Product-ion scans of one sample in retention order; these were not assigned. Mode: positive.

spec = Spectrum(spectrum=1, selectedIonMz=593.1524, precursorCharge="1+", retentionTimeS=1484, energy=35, moz=np.array([578.266, 577.199, 576.516, 575.163, 574.368, 560.989, 557.180, 472.298, 444.890, 431.249, 430.280, 429.177, 413.322, 381.187]), int=np.array([438, 615, 477, 1000, 337, 394, 522, 400, 374, 756, 616, 581, 407, 631]))

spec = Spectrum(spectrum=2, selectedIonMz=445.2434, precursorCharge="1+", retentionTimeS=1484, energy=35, moz=np.array([430.063, 429.165, 428.185, 427.156, 403.862, 401.199, 400.129, 386.401, 385.377, 380.429, 371.192, 341.156, 331.248, 284.776]), int=np.array([568, 447, 139, 1000, 114, 646, 222, 119, 141, 177, 130, 125, 176, 106]))

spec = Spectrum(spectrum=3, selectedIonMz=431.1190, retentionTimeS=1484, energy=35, moz=np.array([422.191, 416.472, 415.054, 413.231, 399.113, 395.257, 387.002, 383.083, 352.294, 343.058, 341.229, 329.050, 217.032, 183.172]), int=np.array([53, 36, 152, 1000, 93, 128, 47, 41, 31, 116, 51, 56, 92, 118]))

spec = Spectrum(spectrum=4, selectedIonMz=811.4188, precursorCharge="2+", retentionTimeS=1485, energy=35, moz=np.array([1222.585, 1221.562, 1165.558, 1164.545, 1065.448, 801.691, 788.139, 737.080, 736.324, 722.697, 681.032, 680.099, 666.592, 665.845]), int=np.array([88, 117, 148, 281, 131, 152, 346, 962, 1000, 194, 194, 756, 113, 129]))

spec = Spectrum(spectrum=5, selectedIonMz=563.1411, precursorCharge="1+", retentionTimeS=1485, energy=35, moz=np.array([553.417, 548.974, 545.135, 544.226, 542.593, 534.126, 533.288, 531.122, 518.666, 507.487, 475.111, 433.187, 329.159, 271.094]), int=np.array([521, 810, 716, 833, 817, 1000, 938, 605, 645, 593, 982, 573, 805, 530]))

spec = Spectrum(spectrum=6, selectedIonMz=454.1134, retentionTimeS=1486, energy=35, moz=np.array([380.148, 379.031, 348.098, 324.888, 308.209, 273.175, 251.002, 219.094, 202.138, 179.013, 162.134]), int=np.array([55, 77, 578, 410, 107, 21, 111, 1000, 81, 76, 23]))

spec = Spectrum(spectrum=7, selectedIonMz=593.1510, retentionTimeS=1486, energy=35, moz=np.array([576.905, 575.287, 574.291, 561.001, 557.002, 549.278, 548.350, 547.013, 533.090, 443.180, 431.240, 430.342, 395.313, 381.278]), int=np.array([801, 654, 1000, 313, 355, 361, 319, 394, 417, 456, 572, 795, 398, 684]))

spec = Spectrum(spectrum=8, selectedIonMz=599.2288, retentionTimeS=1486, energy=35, moz=np.array([583.149, 581.124, 580.349, 575.391, 565.627, 563.174, 546.952, 517.913, 478.232, 448.216, 413.376, 407.240, 400.707, 370.926]), int=np.array([125, 1000, 262, 151, 119, 605, 138, 110, 123, 109, 168, 215, 120, 103]))

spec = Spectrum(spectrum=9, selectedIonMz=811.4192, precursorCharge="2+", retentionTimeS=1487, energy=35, moz=np.array([1221.548, 1165.566, 1164.560, 1065.436, 801.801, 793.186, 788.144, 737.068, 736.294, 727.754, 722.656, 681.032, 680.054, 666.085]), int=np.array([91, 146, 227, 99, 112, 115, 285, 1000, 821, 96, 219, 148, 739, 198]))

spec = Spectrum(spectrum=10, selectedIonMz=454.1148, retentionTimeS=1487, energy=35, moz=np.array([380.073, 378.988, 348.145, 324.951, 308.161, 251.080, 219.105, 202.079, 179.141]), int=np.array([55, 79, 600, 397, 120, 105, 1000, 80, 84]))

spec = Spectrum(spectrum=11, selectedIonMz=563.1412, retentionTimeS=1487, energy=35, moz=np.array([553.458, 549.841, 545.133, 544.098, 542.230, 534.395, 533.546, 527.122, 519.276, 517.269, 475.445, 433.183, 329.119, 270.703]), int=np.array([460, 296, 266, 356, 185, 422, 1000, 317, 306, 182, 419, 359, 366, 193]))

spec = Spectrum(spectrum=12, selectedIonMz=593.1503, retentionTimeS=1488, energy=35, moz=np.array([577.272, 576.567, 575.271, 574.216, 565.277, 557.133, 549.172, 533.207, 511.388, 502.327, 445.183, 430.372, 350.087, 349.269]), int=np.array([403, 522, 510, 566, 360, 454, 347, 343, 570, 363, 334, 1000, 311, 389]))

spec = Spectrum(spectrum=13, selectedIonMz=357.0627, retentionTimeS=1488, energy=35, moz=np.array([340.985, 339.084, 325.023]), int=np.array([135, 1000, 92]))

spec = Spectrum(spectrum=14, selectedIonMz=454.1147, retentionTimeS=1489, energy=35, moz=np.array([435.999, 380.044, 378.940, 348.085, 325.064, 308.212, 273.146, 251.050, 219.092, 202.089, 179.130, 162.093]), int=np.array([26, 53, 69, 607, 369, 107, 22, 106, 1000, 91, 92, 24]))

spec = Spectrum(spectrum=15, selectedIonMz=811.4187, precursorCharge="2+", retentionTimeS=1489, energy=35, moz=np.array([1222.639, 1221.589, 1165.524, 1164.496, 1065.457, 994.466, 793.541, 788.076, 737.475, 736.570, 722.626, 681.029, 680.076, 665.980]), int=np.array([45, 76, 108, 142, 67, 54, 93, 197, 178, 1000, 140, 119, 479, 112]))

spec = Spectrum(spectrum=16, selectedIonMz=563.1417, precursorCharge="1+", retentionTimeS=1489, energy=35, moz=np.array([545.140, 544.324, 534.453, 533.652, 532.637, 531.331, 475.736, 433.022, 415.372, 402.059, 400.346, 329.283, 271.150, 247.128]), int=np.array([714, 309, 1000, 982, 265, 351, 863, 647, 349, 459, 315, 552, 354, 417]))

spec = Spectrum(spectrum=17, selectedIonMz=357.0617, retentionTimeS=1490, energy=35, moz=np.array([340.927, 339.042, 325.169]), int=np.array([136, 1000, 106]))

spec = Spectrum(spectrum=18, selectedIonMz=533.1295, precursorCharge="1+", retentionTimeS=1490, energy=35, moz=np.array([523.854, 517.299, 515.174, 514.070, 497.762, 497.159, 489.181, 487.071, 386.363, 385.105, 371.399, 340.841, 299.217, 191.182]), int=np.array([228, 286, 1000, 495, 178, 180, 916, 266, 197, 209, 217, 167, 239, 171]))

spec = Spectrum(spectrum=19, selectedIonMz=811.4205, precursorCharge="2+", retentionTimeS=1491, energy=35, moz=np.array([1221.571, 1165.602, 1164.550, 1065.461, 801.696, 793.529, 789.016, 788.159, 737.579, 736.640, 722.720, 681.026, 680.077, 666.079]), int=np.array([72, 108, 159, 68, 56, 50, 51, 174, 176, 1000, 152, 103, 532, 127]))

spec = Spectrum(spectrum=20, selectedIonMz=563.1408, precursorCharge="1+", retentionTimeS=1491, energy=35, moz=np.array([553.392, 545.234, 543.988, 534.512, 533.590, 531.265, 519.145, 501.910, 475.509, 471.365, 434.218, 433.322, 415.363, 271.145]), int=np.array([493, 726, 357, 803, 1000, 343, 711, 767, 992, 329, 389, 894, 725, 397]))

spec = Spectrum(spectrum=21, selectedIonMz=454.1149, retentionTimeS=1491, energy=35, moz=np.array([436.250, 435.338, 380.085, 378.983, 348.135, 324.899, 308.138, 273.081, 251.028, 219.074, 202.119, 179.005]), int=np.array([21, 21, 58, 85, 602, 387, 106, 28, 106, 1000, 78, 72]))

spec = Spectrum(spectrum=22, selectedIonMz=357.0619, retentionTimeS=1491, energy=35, moz=np.array([340.964, 339.077, 325.068]), int=np.array([135, 1000, 108]))

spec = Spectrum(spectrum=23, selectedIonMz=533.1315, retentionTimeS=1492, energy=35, moz=np.array([517.340, 515.203, 514.366, 504.972, 488.793, 426.858, 403.224, 385.169, 371.292, 358.799, 299.175, 267.234, 191.154, 177.086]), int=np.array([340, 984, 303, 215, 1000, 236, 243, 208, 409, 220, 325, 202, 217, 213]))

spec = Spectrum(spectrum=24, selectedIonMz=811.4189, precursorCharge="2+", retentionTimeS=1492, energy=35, moz=np.array([1221.570, 1165.547, 1164.537, 1065.570, 801.665, 793.622, 788.625, 787.871, 737.510, 736.585, 722.666, 680.596, 679.857, 666.065]), int=np.array([60, 88, 172, 81, 76, 101, 125, 83, 204, 1000, 110, 299, 263, 124]))

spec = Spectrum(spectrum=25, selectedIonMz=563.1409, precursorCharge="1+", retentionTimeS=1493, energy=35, moz=np.array([553.736, 544.829, 534.947, 534.312, 533.559, 519.178, 518.191, 502.134, 474.813, 434.203, 433.311, 432.280, 415.325, 401.346]), int=np.array([361, 725, 343, 296, 729, 521, 349, 655, 404, 369, 830, 447, 1000, 400]))

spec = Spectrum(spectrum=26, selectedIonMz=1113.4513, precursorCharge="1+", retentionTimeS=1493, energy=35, moz=np.array([1095.447, 1081.369, 1071.852, 1063.371, 958.319, 951.279, 921.338, 919.353, 905.580, 796.194, 789.307, 757.181, 739.291, 593.310]), int=np.array([415, 1000, 68, 352, 399, 442, 111, 638, 65, 278, 272, 756, 118, 73]))

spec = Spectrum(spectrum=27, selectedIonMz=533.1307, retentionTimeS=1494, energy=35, moz=np.array([518.579, 517.320, 515.288, 514.445, 509.552, 497.895, 496.871, 489.199, 488.203, 486.724, 475.199, 447.151, 371.325, 299.168]), int=np.array([260, 321, 1000, 841, 188, 159, 239, 303, 594, 241, 174, 214, 403, 354]))

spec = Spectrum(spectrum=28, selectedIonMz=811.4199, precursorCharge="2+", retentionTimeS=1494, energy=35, moz=np.array([1222.569, 1221.500, 1165.535, 1164.513, 1065.535, 801.704, 793.175, 788.108, 737.581, 736.578, 722.683, 680.587, 679.808, 666.077]), int=np.array([55, 75, 98, 170, 63, 69, 71, 194, 148, 1000, 115, 274, 273, 117]))

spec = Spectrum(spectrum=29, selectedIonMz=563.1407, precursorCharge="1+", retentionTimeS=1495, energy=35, moz=np.array([545.169, 544.305, 534.460, 533.801, 533.183, 519.277, 501.993, 501.269, 477.206, 476.191, 475.445, 434.239, 433.219, 415.145]), int=np.array([337, 339, 524, 932, 518, 384, 578, 273, 258, 411, 398, 270, 1000, 481]))

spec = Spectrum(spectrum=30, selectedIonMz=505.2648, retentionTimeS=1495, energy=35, moz=np.array([489.093, 487.108, 477.320, 473.152, 462.209, 459.340, 431.109, 418.328, 413.344, 408.441, 394.692, 343.192, 313.211, 301.195]), int=np.array([624, 928, 115, 1000, 112, 122, 97, 98, 98, 92, 106, 216, 96, 185]))

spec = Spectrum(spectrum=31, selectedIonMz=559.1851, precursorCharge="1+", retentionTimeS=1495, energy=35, moz=np.array([546.843, 515.175, 498.912, 473.140, 471.679, 469.042, 462.543, 439.109, 438.488, 397.080, 394.998, 352.935, 295.077, 293.054]), int=np.array([92, 345, 1000, 382, 344, 149, 312, 450, 88, 477, 95, 192, 190, 391]))

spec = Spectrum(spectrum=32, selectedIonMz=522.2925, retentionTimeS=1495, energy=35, moz=np.array([503.820, 494.204, 486.165, 478.227, 435.098, 429.908, 420.358, 392.882, 386.056, 385.358, 383.755, 361.433, 355.965, 307.871]), int=np.array([999, 164, 310, 237, 169, 531, 190, 173, 1000, 206, 304, 289, 190, 152]))

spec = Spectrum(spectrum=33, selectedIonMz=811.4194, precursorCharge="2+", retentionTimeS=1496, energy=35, moz=np.array([1222.652, 1221.641, 1165.574, 1164.605, 1065.476, 801.745, 793.563, 788.145, 737.514, 736.581, 722.638, 680.505, 679.794, 666.115]), int=np.array([42, 99, 89, 197, 74, 66, 77, 209, 207, 1000, 135, 292, 277, 115]))

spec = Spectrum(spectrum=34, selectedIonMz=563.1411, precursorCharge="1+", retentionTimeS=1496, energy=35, moz=np.array([554.342, 553.610, 549.164, 544.469, 534.530, 533.526, 518.437, 502.172, 475.062, 433.251, 432.331, 416.176, 415.124, 400.368]), int=np.array([379, 338, 473, 349, 754, 1000, 372, 767, 614, 693, 466, 526, 554, 422]))

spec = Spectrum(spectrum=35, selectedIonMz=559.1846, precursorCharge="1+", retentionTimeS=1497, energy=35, moz=np.array([515.128, 498.955, 473.142, 471.788, 469.110, 462.469, 438.998, 412.804, 396.965, 395.102, 353.092, 294.999, 293.082, 276.956]), int=np.array([383, 1000, 334, 404, 143, 311, 450, 81, 380, 91, 136, 159, 359, 84]))

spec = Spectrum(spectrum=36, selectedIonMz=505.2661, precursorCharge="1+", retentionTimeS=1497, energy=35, moz=np.array([489.034, 487.099, 472.954, 461.287, 451.197, 423.709, 418.989, 408.368, 406.904, 373.712, 343.067, 325.239, 315.392, 290.032]), int=np.array([1000, 970, 845, 184, 201, 171, 190, 218, 155, 270, 234, 190, 241, 211]))

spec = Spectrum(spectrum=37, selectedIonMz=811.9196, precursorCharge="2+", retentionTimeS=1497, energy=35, moz=np.array([1222.623, 1166.505, 1165.519, 1164.563, 1066.557, 802.187, 794.092, 788.590, 737.575, 736.792, 728.264, 723.083, 680.455, 666.340]), int=np.array([65, 63, 200, 77, 69, 96, 102, 250, 461, 1000, 79, 141, 605, 96]))

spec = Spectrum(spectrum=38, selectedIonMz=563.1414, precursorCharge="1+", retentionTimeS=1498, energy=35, moz=np.array([553.741, 545.273, 544.297, 534.639, 533.669, 519.219, 502.012, 476.101, 475.273, 434.057, 433.278, 414.688, 400.092, 329.120]), int=np.array([206, 373, 177, 227, 1000, 296, 286, 237, 260, 177, 182, 205, 171, 235]))

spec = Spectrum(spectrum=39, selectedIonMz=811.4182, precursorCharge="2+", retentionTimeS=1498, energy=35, moz=np.array([1221.554, 1165.606, 1164.534, 1066.555, 1065.466, 793.669, 789.082, 788.137, 737.501, 736.602, 722.601, 680.571, 679.872, 666.071]), int=np.array([72, 115, 180, 50, 74, 59, 49, 189, 189, 1000, 124, 284, 286, 127]))

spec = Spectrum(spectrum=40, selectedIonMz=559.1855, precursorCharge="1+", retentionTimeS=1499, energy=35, moz=np.array([546.959, 515.141, 498.952, 473.064, 471.838, 469.024, 465.900, 463.056, 462.360, 438.902, 397.017, 353.103, 295.119, 293.053]), int=np.array([220, 434, 1000, 380, 763, 134, 104, 110, 407, 543, 423, 156, 162, 344]))

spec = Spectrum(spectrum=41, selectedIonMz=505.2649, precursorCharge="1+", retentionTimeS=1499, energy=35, moz=np.array([489.010, 487.151, 477.779, 473.144, 461.201, 457.045, 444.338, 420.196, 418.260, 414.741, 410.040, 343.112, 326.195, 283.111]), int=np.array([414, 467, 164, 1000, 89, 67, 138, 65, 116, 62, 76, 76, 57, 69]))

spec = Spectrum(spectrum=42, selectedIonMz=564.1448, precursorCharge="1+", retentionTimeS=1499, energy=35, moz=np.array([547.775, 547.061, 545.263, 542.689, 538.831, 537.049, 534.514, 519.062, 477.249, 471.665, 462.486, 439.136, 329.097, 247.081]), int=np.array([375, 523, 934, 562, 456, 431, 780, 584, 357, 1000, 364, 374, 806, 331]))

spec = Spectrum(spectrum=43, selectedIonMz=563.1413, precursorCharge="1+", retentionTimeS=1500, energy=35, moz=np.array([554.243, 547.092, 545.094, 544.353, 542.581, 534.071, 533.305, 519.218, 502.175, 476.792, 416.156, 341.166, 329.131, 247.041]), int=np.array([369, 370, 348, 350, 359, 1000, 416, 367, 283, 304, 254, 232, 831, 227]))

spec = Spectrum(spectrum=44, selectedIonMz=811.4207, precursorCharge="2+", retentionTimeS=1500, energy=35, moz=np.array([1221.540, 1165.512, 1164.516, 1065.641, 801.696, 793.565, 788.116, 737.483, 736.585, 723.058, 722.366, 681.032, 680.073, 666.090]), int=np.array([64, 104, 169, 72, 51, 57, 160, 188, 1000, 83, 70, 89, 472, 107]))

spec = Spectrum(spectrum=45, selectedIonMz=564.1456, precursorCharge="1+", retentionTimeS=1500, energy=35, moz=np.array([554.231, 546.149, 545.204, 542.738, 534.922, 534.099, 519.265, 476.875, 468.011, 421.050, 371.161, 330.182, 329.110, 247.090]), int=np.array([149, 238, 381, 256, 215, 222, 198, 245, 132, 214, 160, 141, 1000, 332]))

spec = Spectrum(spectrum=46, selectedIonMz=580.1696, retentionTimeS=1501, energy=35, moz=np.array([571.001, 570.353, 561.349, 550.935, 550.188, 548.238, 547.261, 515.948, 450.337, 418.311, 368.295, 367.228, 335.260, 270.297]), int=np.array([156, 354, 118, 197, 621, 221, 338, 351, 153, 380, 198, 1000, 128, 120]))

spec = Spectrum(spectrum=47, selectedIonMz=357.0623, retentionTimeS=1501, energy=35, moz=np.array([341.026, 339.056, 325.016]), int=np.array([133, 1000, 107]))

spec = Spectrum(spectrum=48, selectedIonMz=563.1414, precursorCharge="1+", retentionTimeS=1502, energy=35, moz=np.array([552.330, 545.115, 542.584, 534.609, 533.500, 519.100, 477.130, 475.683, 474.936, 471.519, 438.826, 400.132, 329.119, 246.973]), int=np.array([208, 700, 380, 493, 1000, 371, 296, 571, 450, 248, 237, 278, 845, 263]))

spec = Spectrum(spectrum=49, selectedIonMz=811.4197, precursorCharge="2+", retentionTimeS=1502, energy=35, moz=np.array([1221.561, 1165.538, 1164.542, 1066.536, 1065.463, 801.680, 793.645, 788.113, 737.486, 736.590, 722.689, 680.536, 679.833, 666.089]), int=np.array([76, 105, 178, 51, 72, 61, 83, 183, 212, 1000, 143, 333, 267, 151]))

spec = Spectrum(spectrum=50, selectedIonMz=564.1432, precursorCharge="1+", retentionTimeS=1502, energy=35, moz=np.array([552.492, 546.116, 545.151, 543.172, 542.321, 536.849, 534.485, 519.160, 462.552, 439.169, 401.237, 329.111, 311.147, 247.163]), int=np.array([643, 407, 723, 259, 517, 337, 1000, 313, 206, 344, 296, 877, 268, 400]))

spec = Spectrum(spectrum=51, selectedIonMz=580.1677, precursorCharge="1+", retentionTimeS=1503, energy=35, moz=np.array([570.508, 561.245, 551.638, 550.360, 548.297, 547.234, 535.057, 515.894, 418.275, 417.253, 368.350, 367.222, 270.247, 195.209]), int=np.array([571, 124, 98, 658, 122, 378, 104, 401, 253, 95, 192, 1000, 98, 138]))

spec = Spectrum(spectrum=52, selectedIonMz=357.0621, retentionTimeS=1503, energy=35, moz=np.array([341.022, 339.065, 325.007]), int=np.array([149, 1000, 117]))

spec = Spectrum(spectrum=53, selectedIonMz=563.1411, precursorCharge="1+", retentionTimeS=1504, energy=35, moz=np.array([547.821, 545.189, 544.278, 534.435, 533.592, 519.243, 476.513, 438.844, 434.230, 353.009, 329.116, 325.221, 247.078, 235.207]), int=np.array([208, 480, 396, 626, 1000, 569, 305, 211, 263, 422, 746, 213, 206, 217]))

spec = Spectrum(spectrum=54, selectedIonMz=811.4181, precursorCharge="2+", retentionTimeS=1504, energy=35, moz=np.array([1221.592, 1165.556, 1164.517, 1065.516, 801.810, 793.253, 788.190, 737.496, 736.583, 727.712, 722.769, 680.693, 679.860, 665.993]), int=np.array([65, 101, 182, 59, 60, 92, 185, 199, 1000, 58, 98, 306, 309, 144]))

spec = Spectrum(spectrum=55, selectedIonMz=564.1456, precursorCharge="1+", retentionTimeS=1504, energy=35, moz=np.array([552.770, 545.990, 544.980, 542.964, 534.609, 519.223, 476.949, 439.058, 421.140, 395.189, 353.162, 329.063, 311.255, 247.044]), int=np.array([262, 357, 358, 300, 472, 324, 245, 472, 224, 218, 408, 1000, 220, 407]))

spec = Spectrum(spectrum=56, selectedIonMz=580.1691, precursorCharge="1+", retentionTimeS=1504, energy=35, moz=np.array([570.466, 562.258, 561.259, 551.427, 550.432, 548.325, 547.259, 535.238, 515.929, 418.288, 368.380, 367.274, 335.270, 195.136]), int=np.array([376, 100, 105, 112, 604, 82, 357, 84, 437, 231, 225, 1000, 86, 149]))

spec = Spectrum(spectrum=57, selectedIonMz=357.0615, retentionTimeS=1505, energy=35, moz=np.array([341.011, 339.054, 325.084]), int=np.array([143, 1000, 121]))

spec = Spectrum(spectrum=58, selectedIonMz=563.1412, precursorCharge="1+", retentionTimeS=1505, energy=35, moz=np.array([549.990, 545.115, 544.015, 542.524, 534.191, 533.483, 531.994, 518.833, 475.933, 421.086, 352.973, 329.077, 324.139, 247.076]), int=np.array([326, 624, 239, 337, 1000, 333, 223, 364, 398, 261, 328, 991, 297, 402]))

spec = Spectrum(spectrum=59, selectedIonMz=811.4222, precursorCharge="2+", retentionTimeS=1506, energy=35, moz=np.array([1221.509, 1165.607, 1164.583, 1065.445, 801.721, 793.264, 788.102, 737.513, 736.593, 723.107, 722.353, 680.508, 679.764, 666.117]), int=np.array([66, 99, 153, 67, 56, 90, 166, 181, 1000, 80, 68, 328, 287, 131]))

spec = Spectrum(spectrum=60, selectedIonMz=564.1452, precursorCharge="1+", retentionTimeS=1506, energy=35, moz=np.array([552.532, 545.373, 544.596, 542.545, 536.971, 534.502, 519.285, 471.519, 439.064, 434.347, 353.117, 329.022, 324.875, 247.021]), int=np.array([226, 551, 151, 139, 172, 445, 333, 463, 305, 135, 355, 1000, 195, 341]))

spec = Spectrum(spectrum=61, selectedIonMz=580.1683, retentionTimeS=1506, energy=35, moz=np.array([570.461, 562.197, 561.199, 550.923, 550.198, 548.301, 547.236, 535.391, 515.907, 418.291, 368.359, 367.276, 335.363, 195.041]), int=np.array([375, 75, 107, 131, 597, 120, 294, 79, 217, 102, 172, 1000, 141, 139]))

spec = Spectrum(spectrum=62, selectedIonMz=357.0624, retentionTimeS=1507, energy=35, moz=np.array([340.982, 339.099, 325.036]), int=np.array([136, 1000, 106]))

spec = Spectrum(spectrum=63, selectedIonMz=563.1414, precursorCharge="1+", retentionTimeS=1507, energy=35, moz=np.array([547.313, 545.080, 534.301, 533.452, 519.242, 503.032, 501.958, 421.198, 353.261, 329.166, 325.156, 323.921, 311.206, 247.096]), int=np.array([371, 935, 497, 499, 398, 269, 271, 318, 478, 1000, 274, 536, 606, 414]))

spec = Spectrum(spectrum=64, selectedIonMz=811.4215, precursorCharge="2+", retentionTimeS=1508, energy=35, moz=np.array([1221.574, 1165.526, 1164.509, 1065.491, 793.582, 789.033, 788.103, 737.508, 736.587, 723.431, 722.540, 681.054, 680.120, 666.066]), int=np.array([54, 108, 180, 87, 64, 70, 187, 203, 1000, 54, 112, 72, 497, 128]))

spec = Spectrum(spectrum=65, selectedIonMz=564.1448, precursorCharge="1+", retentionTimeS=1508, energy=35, moz=np.array([552.461, 545.977, 545.148, 543.067, 542.270, 535.069, 534.299, 519.197, 509.486, 476.980, 471.674, 462.296, 329.141, 247.101]), int=np.array([559, 400, 921, 533, 874, 679, 817, 489, 494, 348, 757, 468, 1000, 581]))

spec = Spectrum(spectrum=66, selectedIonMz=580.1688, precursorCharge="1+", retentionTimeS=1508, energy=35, moz=np.array([570.482, 562.139, 550.468, 549.654, 548.399, 547.310, 535.222, 515.974, 448.262, 418.321, 368.215, 367.212, 335.157, 195.158]), int=np.array([592, 155, 695, 107, 161, 437, 101, 237, 91, 96, 201, 1000, 120, 161]))

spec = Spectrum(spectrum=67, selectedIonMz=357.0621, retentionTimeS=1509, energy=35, moz=np.array([340.974, 339.059, 325.043]), int=np.array([125, 1000, 115]))

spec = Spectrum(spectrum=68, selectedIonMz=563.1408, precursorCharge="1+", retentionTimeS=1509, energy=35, moz=np.array([549.353, 546.509, 545.137, 542.641, 534.645, 533.967, 533.215, 519.030, 477.074, 475.397, 400.329, 353.104, 329.076, 247.067]), int=np.array([350, 337, 595, 409, 518, 844, 474, 477, 433, 453, 595, 291, 1000, 423]))

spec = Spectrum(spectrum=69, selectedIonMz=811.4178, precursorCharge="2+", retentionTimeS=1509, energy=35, moz=np.array([1221.575, 1165.600, 1164.632, 1065.459, 801.765, 793.482, 788.081, 737.518, 736.594, 723.089, 722.352, 680.570, 679.813, 666.065]), int=np.array([74, 115, 176, 77, 74, 94, 207, 227, 1000, 83, 81, 341, 295, 140]))

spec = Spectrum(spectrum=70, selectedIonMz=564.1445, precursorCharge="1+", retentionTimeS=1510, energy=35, moz=np.array([546.261, 545.374, 542.891, 534.604, 532.383, 519.148, 484.272, 471.839, 439.063, 427.061, 329.093, 297.922, 247.031, 177.203]), int=np.array([140, 348, 381, 1000, 210, 333, 172, 299, 186, 256, 503, 272, 136, 128]))

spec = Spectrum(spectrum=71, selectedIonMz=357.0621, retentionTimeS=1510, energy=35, moz=np.array([340.992, 339.020, 325.142]), int=np.array([139, 1000, 105]))

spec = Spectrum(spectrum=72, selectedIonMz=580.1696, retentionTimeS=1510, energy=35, moz=np.array([570.443, 561.225, 557.473, 550.975, 550.232, 548.380, 547.268, 535.191, 515.806, 448.277, 368.248, 367.212, 335.165, 195.172]), int=np.array([446, 99, 67, 164, 519, 101, 348, 149, 99, 70, 191, 1000, 98, 122]))

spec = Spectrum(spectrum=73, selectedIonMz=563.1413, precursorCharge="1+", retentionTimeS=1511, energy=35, moz=np.array([549.423, 544.138, 542.251, 534.601, 533.691, 531.571, 519.309, 475.436, 471.695, 433.174, 420.978, 329.089, 324.049, 247.032]), int=np.array([334, 425, 224, 243, 852, 201, 284, 372, 288, 271, 198, 1000, 205, 301]))

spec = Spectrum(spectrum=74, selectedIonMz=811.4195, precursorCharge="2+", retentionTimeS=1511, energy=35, moz=np.array([1221.602, 1165.546, 1164.567, 1065.439, 793.632, 788.076, 737.053, 736.344, 727.908, 722.634, 681.038, 680.069, 666.518, 665.749]), int=np.array([117, 199, 333, 123, 144, 354, 947, 1000, 143, 219, 149, 905, 138, 120]))

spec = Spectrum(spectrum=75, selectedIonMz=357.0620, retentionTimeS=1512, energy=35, moz=np.array([341.052, 339.082, 325.128]), int=np.array([149, 1000, 110]))

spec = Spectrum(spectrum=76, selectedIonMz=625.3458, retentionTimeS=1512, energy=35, moz=np.array([608.295, 607.236, 593.426, 592.779, 588.822, 581.239, 565.180, 534.803, 448.172, 415.292, 413.318, 395.268, 381.172, 359.121]), int=np.array([107, 1000, 76, 33, 55, 42, 34, 44, 38, 90, 433, 100, 93, 37]))

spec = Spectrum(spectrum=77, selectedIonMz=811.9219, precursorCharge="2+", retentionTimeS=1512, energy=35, moz=np.array([1166.557, 1165.564, 1164.752, 1066.529, 802.153, 793.769, 789.100, 788.420, 737.505, 736.809, 723.107, 681.122, 680.305, 666.291]), int=np.array([82, 161, 93, 84, 82, 113, 84, 167, 457, 1000, 117, 142, 522, 133]))

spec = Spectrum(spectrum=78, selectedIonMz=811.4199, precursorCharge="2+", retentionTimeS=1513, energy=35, moz=np.array([1221.550, 1165.580, 1164.574, 1065.471, 801.730, 788.105, 737.546, 736.945, 736.286, 722.660, 681.059, 680.076, 666.527, 665.790]), int=np.array([128, 162, 296, 134, 103, 333, 326, 749, 1000, 228, 125, 835, 152, 108]))

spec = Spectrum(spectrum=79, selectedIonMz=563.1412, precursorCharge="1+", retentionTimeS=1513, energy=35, moz=np.array([554.641, 545.376, 544.458, 542.128, 534.729, 533.747, 531.962, 531.269, 519.139, 475.998, 475.038, 401.362, 329.134, 247.223]), int=np.array([242, 478, 305, 277, 249, 1000, 271, 268, 312, 432, 286, 215, 937, 312]))

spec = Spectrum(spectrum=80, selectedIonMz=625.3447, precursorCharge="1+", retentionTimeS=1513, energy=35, moz=np.array([615.267, 611.267, 608.355, 607.318, 593.175, 581.121, 502.273, 450.292, 415.398, 414.486, 413.263, 395.371, 381.239, 359.237]), int=np.array([43, 39, 156, 1000, 124, 38, 33, 35, 60, 39, 545, 169, 136, 31]))

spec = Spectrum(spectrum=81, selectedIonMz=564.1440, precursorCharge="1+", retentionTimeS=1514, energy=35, moz=np.array([552.188, 546.258, 544.928, 543.231, 542.543, 536.981, 534.939, 534.333, 477.103, 471.913, 462.454, 434.716, 329.076, 246.995]), int=np.array([463, 484, 769, 659, 374, 704, 380, 859, 335, 546, 499, 319, 1000, 355]))

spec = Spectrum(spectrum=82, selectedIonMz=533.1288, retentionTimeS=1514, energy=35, moz=np.array([515.159, 514.290, 500.242, 489.126, 488.288, 472.867, 468.081, 447.244, 429.055, 385.168, 371.365, 339.054, 327.091, 299.100]), int=np.array([762, 1000, 283, 542, 477, 345, 206, 274, 336, 384, 293, 208, 267, 229]))

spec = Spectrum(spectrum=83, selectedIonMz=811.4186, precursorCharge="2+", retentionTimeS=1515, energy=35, moz=np.array([1221.534, 1165.577, 1164.518, 1065.478, 793.263, 788.165, 737.093, 736.403, 727.689, 722.618, 681.006, 680.105, 666.540, 665.786]), int=np.array([116, 146, 269, 96, 144, 306, 788, 1000, 89, 219, 134, 738, 129, 90]))

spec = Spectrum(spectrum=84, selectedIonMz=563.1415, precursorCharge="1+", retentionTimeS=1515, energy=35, moz=np.array([549.120, 545.113, 544.416, 534.088, 533.452, 531.543, 518.998, 506.184, 439.081, 401.232, 371.168, 352.994, 329.201, 247.112]), int=np.array([440, 304, 579, 385, 509, 242, 368, 206, 201, 189, 186, 216, 1000, 191]))

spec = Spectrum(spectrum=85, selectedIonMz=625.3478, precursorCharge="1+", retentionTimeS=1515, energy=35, moz=np.array([608.348, 607.286, 593.297, 588.840, 552.913, 534.952, 519.094, 415.320, 414.340, 413.285, 395.222, 381.168, 377.146, 195.019]), int=np.array([115, 1000, 81, 84, 26, 29, 34, 69, 25, 426, 91, 79, 26, 40]))

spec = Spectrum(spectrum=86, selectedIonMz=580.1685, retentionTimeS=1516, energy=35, moz=np.array([570.405, 562.230, 561.229, 551.009, 550.202, 548.211, 547.298, 536.292, 535.141, 368.172, 367.190, 335.290, 195.115, 177.172]), int=np.array([428, 90, 72, 212, 526, 114, 272, 73, 202, 217, 1000, 101, 112, 99]))

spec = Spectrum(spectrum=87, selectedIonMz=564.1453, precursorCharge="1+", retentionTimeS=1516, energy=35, moz=np.array([552.438, 546.440, 545.130, 542.829, 536.288, 534.550, 519.188, 476.836, 472.153, 468.402, 462.443, 426.983, 329.128, 298.026]), int=np.array([185, 336, 518, 441, 318, 1000, 408, 266, 163, 167, 307, 227, 600, 166]))

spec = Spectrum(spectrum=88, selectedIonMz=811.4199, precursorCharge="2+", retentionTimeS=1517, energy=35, moz=np.array([1222.620, 1221.538, 1165.534, 1164.474, 1065.505, 793.624, 789.034, 788.120, 737.442, 736.608, 722.649, 681.000, 680.063, 666.073]), int=np.array([53, 63, 98, 168, 60, 58, 48, 183, 150, 1000, 117, 105, 474, 113]))

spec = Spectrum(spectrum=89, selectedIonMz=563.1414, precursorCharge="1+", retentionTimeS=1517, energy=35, moz=np.array([549.102, 545.262, 544.441, 543.623, 534.100, 533.242, 519.136, 518.180, 439.047, 432.783, 421.171, 329.198, 311.121, 247.013]), int=np.array([371, 262, 170, 177, 521, 223, 246, 176, 230, 151, 188, 1000, 297, 140]))

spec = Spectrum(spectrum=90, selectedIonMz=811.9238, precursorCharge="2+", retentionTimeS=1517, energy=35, moz=np.array([1222.571, 1166.598, 1165.560, 1164.527, 1066.514, 802.233, 793.717, 788.502, 737.516, 736.789, 723.003, 680.588, 679.987, 666.176]), int=np.array([98, 76, 187, 83, 73, 79, 117, 212, 392, 1000, 141, 476, 149, 110]))

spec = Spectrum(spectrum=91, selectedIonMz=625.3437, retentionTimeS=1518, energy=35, moz=np.array([615.428, 608.288, 607.288, 606.657, 593.276, 588.838, 581.288, 534.673, 462.299, 415.301, 413.252, 395.208, 381.321, 359.227]), int=np.array([43, 128, 1000, 148, 111, 46, 63, 36, 36, 41, 479, 79, 128, 42]))

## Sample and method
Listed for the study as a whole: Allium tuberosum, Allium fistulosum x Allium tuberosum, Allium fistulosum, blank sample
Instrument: LTQ-FT (Thermo Fisher Scientific)
Run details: cultivar: Kinumidori; organism: Allium tuberosum; tissue: leaf
Dataset: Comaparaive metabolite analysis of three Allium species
